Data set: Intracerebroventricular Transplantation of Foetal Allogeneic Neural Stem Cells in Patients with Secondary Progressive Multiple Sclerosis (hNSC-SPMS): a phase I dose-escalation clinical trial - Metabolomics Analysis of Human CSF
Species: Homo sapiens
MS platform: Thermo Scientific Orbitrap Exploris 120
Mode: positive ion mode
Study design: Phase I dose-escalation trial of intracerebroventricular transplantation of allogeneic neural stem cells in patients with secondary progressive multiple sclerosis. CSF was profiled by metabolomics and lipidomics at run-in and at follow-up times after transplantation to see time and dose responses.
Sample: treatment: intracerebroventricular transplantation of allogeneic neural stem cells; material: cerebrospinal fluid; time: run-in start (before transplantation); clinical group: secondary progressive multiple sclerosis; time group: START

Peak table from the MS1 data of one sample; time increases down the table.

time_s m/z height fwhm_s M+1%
246 200.9911 6.6e4 10 -
246 172.9959 5.8e4 4 -
246 76.0393 5.1e4 3 -
246 172.9905 5.0e4 5 -
246 131.9037 5.7e4 5 -
246 158.1652 5.4e4 17 -
246 217.9985 5.2e4 15 -
247 333.5475 4.4e4 5 -
247 112.5195 1.6e5 1 -
247 112.0211 4.8e4 2 -
247 111.5220 5.5e5 10 -
247 115.9642 4.3e5 2 -
247 98.0158 8.0e4 3 -
247 612.1686 4.9e4 4 -
247 68.9935 5.5e5 3 -
247 249.9572 7.2e4 15 -
247 156.9758 5.6e4 5 -
247 284.2666 5.1e4 6 -
247 82.0223 4.8e4 6 -
248 118.0864 8.0e5 2 -
248 181.9959 7.8e4 11 -
248 110.0088 6.0e4 2 -
248 154.0444 4.8e4 6 -
248 102.0916 4.8e4 2 -
248 157.0859 4.6e4 10 -
248 112.5196 2.1e5 1 -
248 227.9828 1.2e5 13 -
248 217.0032 5.8e4 28 -
248 116.9621 6.7e4 4 -
248 149.9560 5.2e4 7 -
249 173.9886 8.4e4 15 -
249 115.9642 3.9e5 2 -
249 197.9924 6.7e4 11 -
249 170.1176 4.4e4 8 -
250 257.2669 5.3e4 2 -
250 113.0295 5.6e4 20 -
250 98.0160 7.6e4 3 -
250 294.8628 5.8e4 14 -
250 112.5197 1.8e5 4 -
251 110.0088 4.4e4 2 -
251 119.0295 9.6e4 3 -
251 343.2480 4.4e4 4 -
251 101.0118 6.8e4 14 -
251 261.4652 4.3e4 4 -
252 68.9935 4.0e5 9 -
252 200.9913 5.2e4 5 -
252 120.0256 4.4e4 2 -
253 98.0162 7.0e4 2 -
253 103.0086 5.2e4 3 -
254 112.5197 1.3e5 5 -
254 119.0294 1.0e5 2 -
254 174.9765 5.2e4 19 -
255 90.5071 5.4e5 5 -
255 102.5529 4.3e4 3 -
255 111.5302 5.0e4 6 -
255 257.2669 4.4e4 4 -
255 98.0158 5.9e4 4 -
255 125.9643 5.0e4 6 -
256 183.0214 5.0e4 8 -
257 343.2480 4.3e4 18 -
257 98.0161 6.7e4 5 -
257 99.5150 5.5e4 3 -
257 125.5356 5.3e4 5 -
257 187.9594 4.5e4 7 -
258 112.5197 1.1e5 4 -
258 102.5529 4.5e4 6 -
258 103.0086 4.3e4 3 -
258 187.9592 4.3e4 2 -
260 120.5257 5.2e4 26 -
261 657.2274 4.3e4 6 -
261 119.0294 9.5e4 4 -
262 112.5198 9.7e4 10 -
263 119.0294 7.0e4 2 -
263 98.0161 5.4e4 5 -
264 119.0294 6.8e4 1 -
264 89.0109 4.6e4 12 -
265 119.0295 7.5e4 4 -
265 102.5094 6.4e4 4 -
266 98.0160 4.3e4 2 -
267 98.0161 4.5e4 1 -
267 102.5529 4.3e4 4 -
269 102.5093 7.4e4 2 -
270 195.0876 5.4e4 22 -
273 98.0161 7.4e4 5 -
273 119.0294 7.3e4 5 -
274 100.5104 7.4e5 1 -
274 101.0118 7.9e4 7 -
275 168.0550 4.2e4 20 -
275 225.2213 4.6e4 14 -
277 98.0161 5.1e4 5 -
277 119.0295 7.3e4 5 -
278 187.9595 4.3e4 7 -
280 101.0118 6.7e4 8 -
281 296.5380 4.7e4 4 -
281 255.3755 4.6e4 11 -
284 112.5197 5.5e4 8 -
284 393.0881 4.3e4 22 -
284 283.2268 4.2e4 18 -
286 98.0160 4.9e4 2 -
286 333.0473 4.5e4 4 -
287 255.3756 5.0e4 4 -
287 112.5197 4.6e4 4 -
288 119.0293 6.0e4 1 -
288 235.9598 4.7e4 13 -
288 102.5088 4.5e4 2 -
289 120.5257 5.0e4 13 -
290 98.0159 4.6e4 4 -
291 69.0698 4.5e4 9 -
291 119.0295 5.0e4 6 -
292 102.5088 4.2e4 6 -
292 98.0162 4.6e4 5 -
294 234.1319 4.6e4 7 -
294 101.0599 5.2e4 2 -
298 112.5197 4.3e4 2 -
